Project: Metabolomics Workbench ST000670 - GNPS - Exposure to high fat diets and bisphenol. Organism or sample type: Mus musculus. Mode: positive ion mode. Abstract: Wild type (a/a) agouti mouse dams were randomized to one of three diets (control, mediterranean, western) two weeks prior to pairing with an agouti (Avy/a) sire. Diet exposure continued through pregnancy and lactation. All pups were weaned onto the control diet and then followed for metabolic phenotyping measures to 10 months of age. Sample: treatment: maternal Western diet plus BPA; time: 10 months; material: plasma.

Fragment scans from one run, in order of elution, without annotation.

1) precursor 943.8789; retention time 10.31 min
[88.1130, 500]|[89.1158, 50]|[576.5069, 44]|[577.5114, 40]|[599.5042, 149]|[600.5075, 544]|[601.5140, 818]|[602.5227, 857]|[603.5267, 1000]|[604.5406, 48]|[605.5414, 51]|[883.7656, 254]|[900.7922, 207]

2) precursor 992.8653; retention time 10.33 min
[88.1129, 171]|[977.7577, 810]|[977.8330, 268]|[992.8644, 1000]

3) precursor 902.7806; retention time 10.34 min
[578.5155, 62]|[596.8585, 62]|[597.8650, 1000]|[598.8695, 660]|[600.5083, 104]|[601.5134, 252]|[602.5179, 525]|[603.5245, 557]|[604.5308, 472]|[605.5369, 331]|[606.5446, 59]|[613.8943, 476]|[614.8965, 325]|[885.7756, 478]

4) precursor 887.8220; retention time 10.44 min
[265.2530, 48]|[575.5016, 1000]|[577.5173, 846]|[590.5259, 51]|[601.5174, 953]|[603.5330, 250]|[857.7567, 47]|[869.8512, 45]

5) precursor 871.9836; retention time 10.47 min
[255.2101, 53]|[257.2296, 46]|[367.3371, 131]|[369.3526, 670]|[381.3521, 1000]|[688.5941, 47]|[688.6140, 151]|[709.5864, 56]|[726.6215, 318]|[726.6592, 72]

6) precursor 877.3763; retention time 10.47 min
[575.5031, 151]|[576.5079, 594]|[577.5129, 1000]|[578.5201, 873]|[579.5269, 689]|[580.5295, 279]|[601.5220, 116]|[602.5237, 509]|[603.5282, 874]|[604.5319, 457]|[605.5418, 84]|[859.7688, 78]|[860.7698, 135]

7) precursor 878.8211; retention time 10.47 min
[575.5038, 108]|[576.5076, 492]|[577.5131, 925]|[578.5196, 1000]|[579.5247, 885]|[580.5278, 514]|[581.5320, 133]|[601.5228, 91]|[602.5228, 411]|[603.5272, 826]|[604.5310, 707]|[605.5345, 284]|[860.7733, 82]|[876.7918, 153]

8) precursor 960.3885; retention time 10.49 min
[102.1281, 76]|[339.2911, 56]|[575.5037, 90]|[601.5238, 82]|[603.5362, 841]|[625.5223, 55]|[627.5361, 57]|[629.5510, 286]|[651.5336, 458]|[653.5496, 91]|[677.5514, 66]|[933.7925, 205]|[950.8199, 1000]|[960.3889, 158]

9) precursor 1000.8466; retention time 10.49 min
[102.1273, 117]|[603.5359, 95]|[625.5177, 32]|[651.5341, 72]|[653.5531, 126]|[679.5717, 50]|[933.8157, 44]|[950.8167, 209]|[960.3923, 82]|[960.8416, 34]|[960.8882, 70]|[983.8030, 61]|[994.8826, 575]|[1000.8399, 1000]

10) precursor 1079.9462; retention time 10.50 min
[184.0726, 151]|[651.5346, 9]|[653.5530, 33]|[679.5652, 13]|[701.5486, 10]|[795.6744, 22]|[797.6941, 9]|[950.8181, 20]|[960.3975, 9]|[983.8093, 12]|[994.8820, 54]|[1000.8331, 187]|[1001.4366, 44]|[1079.9486, 1000]

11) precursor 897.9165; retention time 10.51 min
[369.3513, 476]|[537.4853, 435]|[549.4874, 90]|[551.5043, 83]|[563.5052, 645]|[565.5160, 77]|[577.5184, 407]|[810.5934, 43]|[836.6145, 232]|[836.7726, 1000]

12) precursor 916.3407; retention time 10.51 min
[610.8720, 32]|[611.8811, 365]|[612.8876, 318]|[613.8929, 112]|[916.3427, 1000]

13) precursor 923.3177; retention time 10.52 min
[610.8795, 90]|[611.8819, 956]|[612.8875, 806]|[613.8925, 313]|[614.8933, 43]|[916.3434, 1000]|[923.3112, 655]

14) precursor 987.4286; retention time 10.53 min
[88.1129, 144]|[905.7608, 41]|[941.8301, 79]|[984.8146, 72]|[984.9016, 1000]|[985.4197, 104]|[987.4289, 930]

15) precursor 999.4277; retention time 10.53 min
[102.1272, 44]|[905.7635, 88]|[984.8995, 350]|[985.4101, 62]|[987.4264, 1000]|[987.8454, 55]|[987.9084, 105]|[999.4290, 176]

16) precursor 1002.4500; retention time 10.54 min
[102.1278, 190]|[627.5381, 219]|[653.5500, 244]|[679.5710, 114]|[681.5832, 123]|[703.5679, 203]|[705.5884, 83]|[984.8915, 192]|[985.8251, 342]|[987.4253, 670]|[987.9062, 86]|[999.4409, 160]|[999.9037, 341]|[1002.4476, 1000]

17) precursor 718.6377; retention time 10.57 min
[257.2250, 51]|[297.2577, 53]|[369.3517, 53]|[370.3538, 137]|[371.3585, 222]|[372.3627, 148]|[381.3526, 1000]|[702.6201, 351]

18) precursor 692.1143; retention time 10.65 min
[369.3527, 652]|[370.3558, 1000]|[371.3596, 348]

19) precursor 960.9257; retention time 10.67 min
[102.1280, 1000]|[551.5038, 84]|[577.5211, 200]|[850.7896, 198]|[920.8613, 328]

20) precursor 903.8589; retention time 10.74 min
[601.5212, 182]|[602.5253, 294]|[603.5375, 643]|[604.5402, 1000]|[605.5527, 164]|[606.5558, 259]|[630.5551, 48]|[886.7961, 93]

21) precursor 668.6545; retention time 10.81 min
[369.3526, 383]|[370.3568, 1000]|[371.3599, 674]

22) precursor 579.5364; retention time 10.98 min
[57.0708, 31]|[85.0988, 25]|[149.0228, 132]|[253.2525, 36]|[279.1608, 74]|[369.3488, 134]|[391.2852, 165]|[478.3877, 441]|[579.5363, 1000]

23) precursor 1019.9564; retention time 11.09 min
[369.3514, 564]|[561.5235, 39]|[563.5416, 24]|[565.5560, 450]|[575.5012, 93]|[589.5545, 261]|[737.6957, 39]|[845.7961, 46]|[862.8218, 322]|[1019.9525, 1000]

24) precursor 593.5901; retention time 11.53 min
[57.0707, 24]|[71.0873, 30]|[143.0153, 52]|[329.2191, 163]|[513.4135, 22]|[515.4144, 375]|[532.3332, 17]|[532.3790, 15]|[532.4036, 17]|[532.4352, 81]|[593.5885, 1000]

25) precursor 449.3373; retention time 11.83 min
[59.0618, 423]|[165.0938, 137]|[219.0527, 102]|[231.1402, 63]|[279.0958, 57]|[289.2886, 129]|[307.2954, 46]|[307.3030, 88]|[391.2806, 197]|[417.3729, 63]|[427.3571, 78]|[436.2541, 57]|[445.3647, 1000]|[449.3366, 95]
